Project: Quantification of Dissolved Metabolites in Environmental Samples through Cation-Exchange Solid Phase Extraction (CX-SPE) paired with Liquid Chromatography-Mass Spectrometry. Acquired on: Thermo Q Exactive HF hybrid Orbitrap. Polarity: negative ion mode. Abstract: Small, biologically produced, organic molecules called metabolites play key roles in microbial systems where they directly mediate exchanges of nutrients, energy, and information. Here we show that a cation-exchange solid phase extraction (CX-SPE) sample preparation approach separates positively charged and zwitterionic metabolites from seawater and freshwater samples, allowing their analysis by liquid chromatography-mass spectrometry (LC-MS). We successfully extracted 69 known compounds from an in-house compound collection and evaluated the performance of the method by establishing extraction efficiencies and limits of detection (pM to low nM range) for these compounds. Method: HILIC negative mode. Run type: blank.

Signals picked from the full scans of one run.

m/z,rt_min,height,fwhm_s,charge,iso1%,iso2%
61.036,16.96,6.7e4,61,-,-,-
212.132,16.99,7.1e4,73,-,-,-
197.083,16.99,3.9e4,28,-,-,-
61.115,17.04,1.5e5,9,-,-,-
117.928,17.04,1.2e5,25,-,-,-
138.987,17.04,4.2e4,92,-,-,-
141.000,17.07,1.4e5,17,-,-,-
282.911,17.07,4.5e4,26,-,-,-
187.073,17.07,4.4e4,7,-,-,-
61.002,17.11,1.8e5,7,-,-,-
61.115,17.12,1.2e5,5,-,-,-
258.921,17.12,8.2e4,18,-,-,-
184.983,17.12,4.4e4,10,-,-,-
61.010,17.12,4.3e4,26,-,-,-
84.990,17.14,3.9e4,50,-,-,-
61.017,17.17,1.5e5,6,-,-,-
61.115,17.21,8.4e4,7,-,-,-
96.044,17.21,4.1e4,52,-,-,-
339.904,17.22,3.7e4,17,-,-,-
95.951,17.22,3.7e4,8,-,-,-
146.046,17.24,3.8e4,9,-,-,-
119.035,17.25,4.6e4,9,-,-,-
272.019,17.25,4.2e4,38,-,-,-
257.116,17.25,3.8e4,109,-,-,-
96.019,17.27,3.7e4,51,-,-,-
192.077,17.29,3.8e4,23,-,-,-
61.115,17.30,1.2e5,5,-,-,-
211.277,17.30,5.0e4,47,-,-,-
212.877,17.30,4.7e4,20,-,-,-
218.105,17.34,4.3e4,39,-,-,-
426.860,17.34,4.2e4,77,-,-,-
123.019,17.35,1.2e5,27,-,-,-
117.045,17.35,9.4e4,12,-,-,-
220.936,17.35,5.8e4,36,-,-,-
223.073,17.35,4.4e4,14,-,-,-
230.068,17.35,4.2e4,25,-,-,-
197.083,17.35,3.8e4,15,-,-,-
131.061,17.35,3.7e4,16,-,-,-
112.014,17.35,3.6e4,64,-,-,-
234.100,17.37,3.8e4,19,-,-,-
